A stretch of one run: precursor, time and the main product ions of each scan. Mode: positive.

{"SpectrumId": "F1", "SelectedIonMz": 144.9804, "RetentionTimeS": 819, "productMz": [121.9371, 121.9638, 123.9587, 131.9592, 133.9567, 144.9802], "abundance": [2.2, 100.0, 3.7, 10.3, 2.2, 24.7]}

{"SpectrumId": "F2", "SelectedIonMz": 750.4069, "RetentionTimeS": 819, "productMz": [219.0924, 331.1499, 333.0644, 471.1510, 653.3171, 693.3502, 694.3517, 695.3427, 709.3807, 710.3852, 711.3798, 712.3856, 713.3825], "abundance": [3.5, 2.6, 2.4, 3.4, 2.6, 10.7, 2.9, 3.8, 100.0, 34.2, 46.7, 14.2, 2.6]}

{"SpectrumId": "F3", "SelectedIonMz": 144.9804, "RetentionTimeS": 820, "productMz": [121.9644, 123.9623, 131.9599, 133.9520, 144.9806], "abundance": [100.0, 12.1, 16.9, 3.0, 29.7]}

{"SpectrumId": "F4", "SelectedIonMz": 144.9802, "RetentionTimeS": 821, "productMz": [104.0419, 121.9639, 123.9608, 131.9610, 144.9804], "abundance": [2.1, 100.0, 4.5, 11.6, 30.7]}

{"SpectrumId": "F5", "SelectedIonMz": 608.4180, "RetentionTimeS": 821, "productMz": [103.8746, 147.0537, 204.9382, 225.1104, 255.0378, 276.0773, 283.0112, 286.9861, 395.8629, 402.9788, 421.2010, 461.2498, 467.0264, 477.3188, 515.9736, 605.4081, 606.4308, 608.4164], "abundance": [13.6, 8.0, 12.1, 10.1, 19.1, 15.1, 8.5, 12.1, 8.5, 12.6, 9.0, 7.5, 8.0, 11.1, 13.6, 11.6, 10.1, 100.0]}

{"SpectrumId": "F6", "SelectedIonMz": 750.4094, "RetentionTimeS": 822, "productMz": [219.0910, 331.1468, 471.1526, 487.1792, 693.3506, 694.3535, 695.3517, 696.3528, 709.3819, 710.3854, 711.3834, 712.3838], "abundance": [2.5, 3.7, 2.4, 3.3, 11.9, 4.7, 5.5, 2.6, 100.0, 38.3, 42.8, 12.6]}

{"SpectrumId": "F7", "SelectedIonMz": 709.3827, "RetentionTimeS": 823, "productMz": [80.9437, 211.1050, 219.0904, 239.0876, 259.2066, 283.0240, 301.2180, 355.0570, 387.2070, 425.1931, 431.1117, 433.1061, 503.2181, 622.0289, 648.4894, 693.5408, 695.3508, 709.3829], "abundance": [15.4, 15.4, 12.9, 14.9, 10.4, 13.4, 17.9, 10.4, 12.4, 10.9, 16.9, 12.9, 10.4, 10.9, 12.4, 10.9, 11.9, 100.0]}

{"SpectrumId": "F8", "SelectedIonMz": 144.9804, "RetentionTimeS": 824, "productMz": [121.9641, 123.9625, 131.9589, 144.9805], "abundance": [100.0, 7.9, 13.8, 26.1]}

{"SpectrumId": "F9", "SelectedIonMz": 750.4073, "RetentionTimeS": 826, "productMz": [219.0902, 331.1448, 333.0645, 387.2055, 471.1555, 487.1847, 693.3508, 694.3522, 695.3535, 709.3814, 710.3839, 711.3829, 712.3813], "abundance": [3.4, 4.1, 2.2, 2.5, 2.9, 3.4, 14.7, 6.5, 5.1, 100.0, 36.5, 42.0, 13.4]}

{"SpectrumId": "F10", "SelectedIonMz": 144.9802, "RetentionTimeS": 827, "productMz": [121.9640, 123.9617, 131.9592, 133.9554, 144.9807], "abundance": [100.0, 7.3, 21.5, 2.2, 27.1]}

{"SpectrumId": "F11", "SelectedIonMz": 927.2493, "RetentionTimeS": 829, "productMz": [149.0429, 223.0643, 225.0400, 226.0500, 247.9284, 285.0012, 299.0625, 300.0552, 355.0729, 356.0710, 359.0275, 371.0948, 372.1036, 373.1024, 429.0798, 445.1206, 923.0280, 927.2447], "abundance": [14.9, 12.8, 18.3, 24.6, 13.0, 15.4, 13.3, 25.8, 31.6, 33.0, 17.3, 21.7, 23.4, 43.8, 11.1, 15.9, 23.6, 100.0]}

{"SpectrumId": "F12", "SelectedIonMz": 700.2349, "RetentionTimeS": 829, "productMz": [223.0605, 225.0396, 266.9968, 281.0499, 285.0069, 297.0828, 298.0784, 299.0656, 355.0672, 356.0717, 359.0271, 371.1030, 372.1039, 373.0938, 445.1219, 446.1168, 645.3684, 646.3711], "abundance": [35.7, 22.5, 16.5, 14.3, 25.2, 20.1, 16.8, 27.6, 49.8, 13.3, 17.0, 100.0, 25.4, 23.3, 38.0, 15.4, 86.7, 38.8]}

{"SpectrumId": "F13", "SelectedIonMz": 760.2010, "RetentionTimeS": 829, "productMz": [223.0607, 224.0594, 225.0445, 227.0355, 266.9982, 268.9793, 281.0513, 285.0085, 297.0778, 299.0592, 355.0672, 356.0639, 359.0284, 371.1013, 372.1008, 373.0982, 445.1156, 760.1921], "abundance": [49.0, 25.1, 49.0, 18.2, 24.8, 18.2, 24.5, 69.2, 17.9, 69.9, 86.9, 18.2, 43.3, 100.0, 23.0, 23.0, 28.4, 38.8]}

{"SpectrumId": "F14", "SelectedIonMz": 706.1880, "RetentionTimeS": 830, "productMz": [75.0433, 225.0615, 226.0442, 228.0713, 283.0382, 285.0141, 287.0033, 301.0587, 355.0652, 356.0932, 357.0692, 361.0278, 373.1004, 374.0847, 375.0776, 430.0814, 647.3655, 706.1874], "abundance": [10.6, 21.2, 24.2, 14.9, 14.6, 24.2, 16.9, 21.2, 21.5, 11.6, 19.5, 12.3, 43.4, 12.3, 13.3, 16.2, 12.9, 100.0]}

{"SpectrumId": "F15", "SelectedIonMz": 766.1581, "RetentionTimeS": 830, "productMz": [191.0046, 267.0005, 283.0408, 285.0054, 299.0536, 299.0890, 300.0650, 301.0551, 305.0214, 357.0660, 371.1003, 373.0990, 433.0840, 447.1169, 451.2148, 705.2035, 708.1940, 766.1587], "abundance": [25.6, 33.0, 32.2, 28.9, 29.7, 26.4, 50.4, 34.7, 27.3, 51.2, 31.4, 48.8, 28.1, 31.4, 25.6, 38.8, 26.4, 100.0]}

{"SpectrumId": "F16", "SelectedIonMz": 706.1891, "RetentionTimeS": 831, "productMz": [225.0417, 228.0389, 266.9950, 268.9824, 298.0797, 299.0648, 300.0638, 301.0622, 302.0584, 357.0682, 372.0983, 373.0946, 373.1158, 374.0997, 431.0759, 448.1151, 646.3793, 706.1903], "abundance": [15.1, 6.4, 6.8, 7.8, 6.8, 6.6, 11.7, 20.4, 8.0, 12.2, 6.8, 8.2, 9.7, 14.2, 8.3, 11.3, 12.4, 100.0]}

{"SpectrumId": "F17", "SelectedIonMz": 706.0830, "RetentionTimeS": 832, "productMz": [169.0144, 224.9595, 269.9271, 270.9422, 282.9756, 284.9223, 298.0450, 356.0108, 369.7379, 372.0461, 373.0414, 373.6599, 393.1929, 447.0688, 639.9344, 646.2675, 647.2531, 706.0815], "abundance": [11.3, 14.2, 13.2, 9.8, 11.3, 11.8, 16.2, 10.8, 9.8, 23.0, 13.2, 10.3, 9.8, 25.0, 14.7, 24.0, 10.3, 100.0]}

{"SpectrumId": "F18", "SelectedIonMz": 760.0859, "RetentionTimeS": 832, "productMz": [167.0304, 190.9737, 193.9503, 206.9982, 224.0279, 225.0071, 268.9330, 282.9861, 284.9672, 297.0401, 299.0134, 355.0167, 358.0148, 371.0432, 372.0463, 373.0441, 374.0265, 445.0436], "abundance": [13.0, 12.5, 13.4, 33.0, 13.4, 28.6, 21.4, 13.8, 29.5, 20.1, 78.1, 71.9, 22.3, 100.0, 37.1, 23.7, 14.3, 15.6]}

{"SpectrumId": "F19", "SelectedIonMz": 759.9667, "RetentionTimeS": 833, "productMz": [206.9655, 208.9447, 222.9942, 224.9736, 225.9804, 284.9214, 285.9288, 286.9165, 296.9918, 298.9724, 300.9727, 354.9590, 355.9602, 370.9854, 371.9883, 372.9664, 372.9882, 759.9675], "abundance": [27.9, 15.2, 45.8, 69.6, 15.0, 26.0, 17.7, 12.3, 18.1, 43.6, 10.5, 38.7, 23.5, 100.0, 48.3, 15.4, 20.3, 28.7]}

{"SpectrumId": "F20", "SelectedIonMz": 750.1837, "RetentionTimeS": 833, "productMz": [219.0324, 235.0602, 314.9560, 471.0064, 498.1333, 653.1121, 656.1057, 677.0868, 677.1235, 693.1332, 694.1898, 695.1356, 696.1456, 708.1669, 709.1619, 710.1710, 711.1683, 712.1765], "abundance": [5.6, 4.0, 4.7, 5.0, 4.6, 4.9, 5.2, 3.7, 4.2, 7.5, 4.0, 4.0, 5.4, 4.0, 100.0, 44.2, 41.5, 16.9]}

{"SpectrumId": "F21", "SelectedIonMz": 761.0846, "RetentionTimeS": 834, "productMz": [167.0288, 207.0008, 223.0298, 225.0067, 281.0039, 284.9650, 297.0334, 299.0149, 300.0122, 301.0051, 355.0163, 356.0052, 371.0439, 372.0409, 428.9987, 445.0495, 447.0257, 761.0899], "abundance": [13.9, 23.3, 41.1, 42.1, 25.9, 16.2, 27.2, 95.5, 37.5, 17.8, 38.2, 21.7, 100.0, 27.5, 16.2, 15.5, 13.9, 18.1]}

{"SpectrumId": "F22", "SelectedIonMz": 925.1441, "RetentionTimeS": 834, "productMz": [223.0356, 225.0055, 239.0556, 266.9560, 284.9627, 297.0356, 299.0140, 300.0159, 355.0149, 356.0132, 358.9728, 371.0435, 372.0398, 429.0196, 445.0532, 446.0565, 677.8766, 921.8708], "abundance": [19.9, 26.8, 18.1, 18.4, 50.3, 19.2, 76.6, 19.3, 26.6, 37.1, 35.3, 100.0, 20.2, 37.4, 61.2, 17.6, 15.1, 80.0]}

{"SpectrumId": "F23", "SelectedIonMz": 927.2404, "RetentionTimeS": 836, "productMz": [267.9963, 281.0486, 299.0577, 301.0584, 355.0649, 356.0655, 357.0661, 360.0274, 371.0983, 372.1008, 373.0992, 429.0813, 430.0852, 445.1052, 447.1161, 448.1141, 923.0052, 927.2451], "abundance": [15.6, 21.9, 43.3, 16.7, 27.7, 25.3, 29.1, 18.4, 91.4, 45.8, 50.9, 22.1, 17.9, 20.7, 17.7, 19.5, 26.3, 100.0]}

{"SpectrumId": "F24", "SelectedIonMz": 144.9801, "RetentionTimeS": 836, "productMz": [103.9528, 121.9640, 123.9626, 131.9589, 144.9807], "abundance": [2.1, 100.0, 8.0, 20.2, 22.4]}

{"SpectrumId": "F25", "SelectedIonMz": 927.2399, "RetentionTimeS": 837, "productMz": [223.0621, 225.0399, 285.0076, 299.0586, 300.0726, 355.0677, 357.0617, 360.0292, 371.0963, 372.1012, 373.0993, 374.0962, 430.0862, 445.1158, 446.1161, 447.1164, 923.0098, 927.2424], "abundance": [26.4, 35.1, 26.4, 35.1, 20.2, 52.2, 20.0, 24.1, 62.8, 43.7, 39.6, 23.2, 17.0, 25.0, 41.1, 17.8, 17.2, 100.0]}

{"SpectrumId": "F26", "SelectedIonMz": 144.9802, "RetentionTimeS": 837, "productMz": [121.9642, 123.9612, 131.9599, 144.9799], "abundance": [100.0, 8.3, 23.5, 40.5]}

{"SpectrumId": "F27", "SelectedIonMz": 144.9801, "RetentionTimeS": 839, "productMz": [121.9640, 122.9647, 123.9628, 131.9589, 144.9799], "abundance": [100.0, 2.3, 5.6, 17.8, 29.8]}

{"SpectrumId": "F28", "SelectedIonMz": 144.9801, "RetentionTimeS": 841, "productMz": [121.9646, 123.9630, 131.9592, 144.9776], "abundance": [100.0, 13.0, 18.7, 36.2]}

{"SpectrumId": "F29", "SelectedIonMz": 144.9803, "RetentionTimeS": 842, "productMz": [121.9641, 123.9636, 131.9583, 144.9799], "abundance": [100.0, 8.5, 15.9, 28.4]}

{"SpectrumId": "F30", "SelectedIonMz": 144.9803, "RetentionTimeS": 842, "productMz": [121.9642, 123.9639, 131.9599, 144.9804], "abundance": [100.0, 15.0, 30.1, 27.4]}

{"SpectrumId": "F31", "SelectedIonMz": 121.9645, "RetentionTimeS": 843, "productMz": [121.0706, 121.9638, 122.0678, 122.1019], "abundance": [4.9, 100.0, 10.9, 6.1]}

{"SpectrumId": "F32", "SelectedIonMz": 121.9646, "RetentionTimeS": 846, "productMz": [118.9724, 121.9645], "abundance": [5.7, 100.0]}

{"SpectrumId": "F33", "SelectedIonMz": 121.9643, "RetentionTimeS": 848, "productMz": [121.9648, 122.0729, 122.0939, 122.1352], "abundance": [100.0, 5.1, 5.0, 2.4]}

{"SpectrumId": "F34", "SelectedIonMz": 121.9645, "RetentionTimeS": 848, "productMz": [103.9636, 121.9647], "abundance": [2.2, 100.0]}

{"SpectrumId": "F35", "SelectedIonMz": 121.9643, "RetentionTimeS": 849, "productMz": [103.9554, 119.5095, 121.9642], "abundance": [2.9, 3.1, 100.0]}

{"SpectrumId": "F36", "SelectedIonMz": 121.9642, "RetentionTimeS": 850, "productMz": [103.9534, 121.9645], "abundance": [1.5, 100.0]}

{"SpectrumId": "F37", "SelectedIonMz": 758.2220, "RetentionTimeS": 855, "productMz": [147.0653, 149.0422, 167.0555, 225.0420, 239.0952, 281.0489, 299.0624, 300.0595, 301.0605, 341.0179, 355.0765, 359.0279, 360.0338, 415.0328, 429.0877, 503.1066, 559.5156, 758.2196], "abundance": [23.6, 41.5, 36.4, 53.4, 53.7, 50.4, 100.0, 32.8, 24.5, 23.0, 37.3, 49.9, 23.3, 33.7, 32.5, 63.0, 20.3, 65.7]}

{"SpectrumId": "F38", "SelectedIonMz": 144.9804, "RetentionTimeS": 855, "productMz": [121.9643, 123.9618, 131.9602, 144.9810], "abundance": [100.0, 7.6, 16.7, 26.0]}

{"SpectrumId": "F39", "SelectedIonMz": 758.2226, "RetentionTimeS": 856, "productMz": [149.0439, 167.0537, 225.0411, 239.0949, 281.0490, 283.0271, 285.0075, 299.0616, 300.0606, 301.0568, 341.0162, 355.0653, 359.0261, 415.0343, 429.0951, 503.1075, 504.1063, 758.2174], "abundance": [33.7, 20.8, 50.1, 19.3, 25.1, 13.9, 19.7, 100.0, 15.5, 16.5, 19.4, 23.0, 51.2, 21.0, 29.0, 27.5, 18.4, 37.5]}

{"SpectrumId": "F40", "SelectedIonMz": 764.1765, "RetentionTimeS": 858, "productMz": [167.0566, 209.0101, 227.0386, 239.0917, 241.0866, 287.0057, 299.0591, 300.0573, 301.0594, 360.0280, 361.0182, 362.0254, 431.0863, 505.1042, 760.2128, 761.2242, 762.2069, 764.1748], "abundance": [29.9, 35.0, 38.9, 30.8, 37.2, 45.7, 81.6, 67.5, 100.0, 48.7, 53.0, 34.6, 32.5, 38.9, 32.5, 39.3, 42.7, 96.6]}

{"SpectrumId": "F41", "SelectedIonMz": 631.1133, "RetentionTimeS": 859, "productMz": [87.9647, 95.0891, 195.9737, 216.0219, 221.1028, 295.9072, 300.0487, 349.7992, 355.0519, 357.0587, 418.9866, 536.8986, 541.0606, 560.4805, 590.6235, 627.6282, 627.9995, 631.1117], "abundance": [5.8, 5.3, 5.1, 4.4, 4.9, 5.8, 5.8, 4.2, 5.6, 5.3, 4.4, 4.4, 5.1, 5.8, 6.2, 6.9, 6.0, 100.0]}

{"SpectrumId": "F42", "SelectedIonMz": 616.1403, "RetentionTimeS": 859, "productMz": [149.0412, 239.0935, 240.0943, 285.0064, 286.0117, 287.0026, 299.0556, 300.0612, 301.0614, 355.0661, 356.0668, 357.0672, 358.0674, 359.0634, 420.9924, 613.1802, 614.1736, 616.1419], "abundance": [36.0, 29.1, 19.1, 21.3, 40.7, 39.9, 31.4, 33.2, 45.2, 24.2, 43.5, 93.2, 100.0, 23.5, 21.6, 55.4, 46.1, 34.7]}

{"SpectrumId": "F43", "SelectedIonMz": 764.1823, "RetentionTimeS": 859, "productMz": [222.0851, 225.0414, 227.0502, 239.0946, 283.0490, 299.0601, 300.0585, 301.0548, 344.9914, 360.0329, 361.0220, 417.0346, 431.0818, 505.1094, 760.2076, 761.2251, 762.2245, 764.1730], "abundance": [31.6, 37.2, 28.6, 38.7, 41.2, 36.2, 36.2, 47.7, 26.6, 35.7, 30.1, 40.7, 35.7, 59.8, 36.2, 59.8, 34.2, 100.0]}

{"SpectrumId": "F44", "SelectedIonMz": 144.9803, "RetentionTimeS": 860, "productMz": [121.9640, 122.9683, 123.9634, 131.9597, 133.9596, 144.9802], "abundance": [100.0, 2.2, 7.1, 20.3, 3.0, 25.4]}

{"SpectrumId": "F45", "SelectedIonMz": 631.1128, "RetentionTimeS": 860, "productMz": [85.1004, 152.9615, 168.0346, 202.9077, 253.1080, 301.2823, 361.0196, 362.0892, 418.9846, 577.1177, 589.2688, 610.1846, 611.1952, 612.1832, 612.2284, 614.1707, 629.1531, 631.1145], "abundance": [2.6, 2.3, 2.6, 2.3, 2.7, 2.4, 2.5, 4.6, 2.3, 2.7, 2.7, 7.8, 2.7, 8.7, 2.4, 4.2, 2.3, 100.0]}

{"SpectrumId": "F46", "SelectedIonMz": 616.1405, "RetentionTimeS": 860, "productMz": [241.0933, 283.0460, 285.0186, 286.0074, 287.0069, 288.0055, 301.0474, 302.0589, 355.0690, 356.0728, 357.0634, 358.0651, 359.0681, 421.9924, 580.1195, 613.1837, 614.1759, 616.1440], "abundance": [26.6, 22.0, 28.2, 59.4, 44.3, 26.8, 34.2, 22.9, 44.1, 61.0, 81.7, 95.7, 25.2, 30.5, 28.7, 100.0, 57.1, 31.2]}

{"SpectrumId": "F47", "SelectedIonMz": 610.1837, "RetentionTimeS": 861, "productMz": [149.0425, 221.0831, 225.0408, 239.0938, 266.9977, 281.0490, 285.0076, 286.0096, 299.0604, 344.9756, 355.0686, 356.0708, 357.0690, 400.9845, 415.0351, 418.9937, 577.1219, 610.1852], "abundance": [13.2, 12.9, 9.4, 42.5, 20.8, 10.4, 46.8, 9.5, 35.4, 11.2, 100.0, 33.0, 15.8, 11.3, 11.5, 16.4, 9.1, 35.2]}

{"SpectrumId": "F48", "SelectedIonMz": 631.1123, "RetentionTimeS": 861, "productMz": [202.0127, 204.9144, 217.9655, 237.9860, 263.9571, 296.9024, 305.8067, 357.0588, 369.1453, 370.1984, 378.8313, 386.9093, 398.9728, 439.9622, 440.8263, 459.9772, 568.9141, 631.1140], "abundance": [4.0, 3.9, 3.7, 4.0, 4.7, 3.5, 4.4, 4.0, 3.7, 3.7, 5.7, 3.5, 7.9, 3.9, 4.2, 3.9, 4.9, 100.0]}

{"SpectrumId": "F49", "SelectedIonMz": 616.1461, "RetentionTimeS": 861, "productMz": [149.0410, 168.0536, 239.0927, 240.0969, 268.0004, 285.0307, 286.0112, 301.0586, 302.0561, 303.0470, 355.0766, 356.0701, 357.0685, 358.0677, 359.0672, 613.1786, 614.1790, 616.1390], "abundance": [31.5, 16.5, 22.7, 23.0, 25.1, 17.6, 23.3, 19.4, 27.9, 18.6, 32.8, 44.4, 100.0, 71.6, 29.7, 56.6, 27.1, 44.4]}

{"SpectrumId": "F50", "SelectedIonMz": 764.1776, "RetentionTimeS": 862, "productMz": [149.0432, 225.0423, 239.0867, 241.0949, 299.0607, 300.0610, 301.0594, 355.0668, 357.0713, 361.0251, 429.0823, 431.0872, 503.0997, 504.1194, 505.1026, 760.2280, 761.2202, 764.1747], "abundance": [33.0, 48.2, 34.0, 30.0, 100.0, 46.2, 56.4, 30.5, 41.1, 72.1, 35.0, 58.4, 56.4, 36.1, 85.8, 48.2, 49.8, 83.3]}

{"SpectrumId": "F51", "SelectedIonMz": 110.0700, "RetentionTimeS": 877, "productMz": [88.0069, 93.0457, 97.0075, 110.0698], "abundance": [3.9, 5.3, 4.9, 100.0]}

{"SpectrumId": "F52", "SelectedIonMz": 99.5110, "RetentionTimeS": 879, "productMz": [78.9979, 83.9967, 88.0027, 88.0586, 89.0021, 92.9479, 96.0103, 97.0085, 98.0037], "abundance": [13.4, 4.6, 40.6, 2.5, 8.0, 6.8, 2.6, 100.0, 36.6]}

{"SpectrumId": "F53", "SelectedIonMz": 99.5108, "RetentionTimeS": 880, "productMz": [78.9975, 88.0034, 88.0643, 88.1050, 89.0005, 92.9992, 96.0098, 97.0088, 98.0062], "abundance": [15.7, 70.8, 3.9, 2.5, 15.8, 3.3, 2.4, 100.0, 34.8]}

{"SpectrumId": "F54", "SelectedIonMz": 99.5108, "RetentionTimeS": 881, "productMz": [78.9983, 79.9973, 80.0911, 83.9953, 88.0042, 88.9989, 96.0072, 97.0070, 98.0092], "abundance": [27.0, 4.5, 4.9, 5.3, 39.5, 6.6, 5.6, 100.0, 7.8]}

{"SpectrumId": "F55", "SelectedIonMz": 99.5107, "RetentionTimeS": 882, "productMz": [77.9982, 78.9971, 79.9938, 83.9770, 83.9943, 87.0044, 88.0019, 89.0028, 91.9480, 96.0067, 97.0077, 98.0049], "abundance": [6.3, 5.5, 3.4, 3.2, 5.1, 19.4, 58.1, 9.1, 5.7, 28.0, 100.0, 23.4]}

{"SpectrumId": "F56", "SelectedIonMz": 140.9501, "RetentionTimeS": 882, "productMz": [82.0272, 98.9762, 100.9429, 113.9654, 114.9779, 116.9806, 117.9328, 117.9870, 118.9422, 119.9526, 126.9695, 127.9446, 127.9695, 128.9522, 130.9617, 134.9974, 135.9600, 140.9480], "abundance": [5.5, 6.1, 3.4, 4.7, 5.9, 7.5, 3.9, 4.1, 4.8, 3.1, 4.1, 2.8, 3.1, 3.1, 4.2, 3.9, 4.8, 100.0]}

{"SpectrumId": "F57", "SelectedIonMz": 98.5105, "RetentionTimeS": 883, "productMz": [77.9971, 78.9972, 87.0021, 88.0024, 88.0229, 90.9511, 94.8955, 95.0140, 96.0077, 97.0075], "abundance": [15.6, 3.5, 100.0, 21.3, 4.6, 2.3, 2.4, 5.1, 79.2, 22.9]}

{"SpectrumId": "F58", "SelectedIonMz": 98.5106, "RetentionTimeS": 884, "productMz": [77.9966, 86.0062, 87.0029, 88.0032, 88.0248, 90.9869, 95.0111, 95.0298, 96.0076, 97.0082], "abundance": [4.4, 5.5, 100.0, 17.0, 2.9, 2.2, 4.7, 2.6, 75.1, 24.8]}

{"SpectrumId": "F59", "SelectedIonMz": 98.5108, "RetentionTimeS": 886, "productMz": [77.9966, 78.9949, 79.0170, 86.0056, 86.9479, 86.9782, 87.0030, 87.0246, 88.0025, 88.0249, 89.9381, 90.9471, 95.0103, 96.0074, 97.0064], "abundance": [9.3, 2.2, 5.6, 5.7, 2.4, 2.6, 100.0, 3.2, 7.5, 2.3, 3.1, 3.8, 3.8, 51.6, 20.7]}

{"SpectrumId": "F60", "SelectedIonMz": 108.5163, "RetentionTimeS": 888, "productMz": [76.9976, 77.9979, 81.9961, 86.0056, 87.0024, 89.8742, 93.1225, 95.0077, 96.0078, 97.0283, 99.0103, 99.9445, 105.0128, 106.0309], "abundance": [3.9, 12.6, 4.1, 11.1, 100.0, 2.9, 5.0, 13.2, 82.1, 18.3, 3.9, 3.5, 8.3, 22.8]}

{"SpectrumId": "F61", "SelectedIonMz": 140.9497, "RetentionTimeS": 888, "productMz": [96.9696, 98.0927, 98.9775, 106.9424, 108.9588, 113.9591, 115.9998, 116.9302, 116.9684, 116.9798, 118.9405, 120.9591, 125.9485, 128.9496, 130.9644, 132.0487, 134.9860, 140.9527], "abundance": [19.2, 11.2, 20.5, 8.5, 11.2, 20.1, 12.1, 8.0, 7.1, 9.4, 22.8, 11.6, 15.6, 12.1, 8.9, 17.9, 16.1, 100.0]}

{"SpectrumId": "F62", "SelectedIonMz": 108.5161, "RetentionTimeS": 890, "productMz": [77.9986, 79.0166, 86.0056, 87.0026, 88.0221, 92.8819, 95.0098, 96.0073, 97.0290, 98.0117, 99.9462, 105.0140, 106.0321], "abundance": [8.5, 2.8, 16.5, 100.0, 3.0, 2.7, 12.1, 63.2, 23.4, 3.9, 7.7, 8.8, 14.9]}

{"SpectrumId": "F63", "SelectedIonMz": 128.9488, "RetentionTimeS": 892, "productMz": [87.9382, 89.9383, 96.9427, 97.0056, 97.0288, 104.9488, 104.9848, 106.0310, 111.9652, 114.0376, 115.0457, 117.0033, 117.9722, 118.9390, 128.9493], "abundance": [6.6, 8.3, 5.2, 6.0, 6.3, 4.6, 11.2, 7.5, 7.7, 6.9, 7.7, 7.2, 4.3, 3.2, 100.0]}

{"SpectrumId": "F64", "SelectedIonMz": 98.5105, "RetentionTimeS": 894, "productMz": [77.9982, 86.0050, 87.0028, 87.0508, 88.0068, 88.0270, 88.9514, 90.9421, 95.0121, 96.0074], "abundance": [17.6, 2.9, 100.0, 2.3, 3.3, 2.2, 2.2, 4.6, 6.8, 69.5]}

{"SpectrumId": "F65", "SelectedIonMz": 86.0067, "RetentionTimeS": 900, "productMz": [77.9986, 82.9923, 86.0029], "abundance": [100.0, 26.6, 74.5]}

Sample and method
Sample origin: Citrus sinensis
Instrument: maXis 4G
Run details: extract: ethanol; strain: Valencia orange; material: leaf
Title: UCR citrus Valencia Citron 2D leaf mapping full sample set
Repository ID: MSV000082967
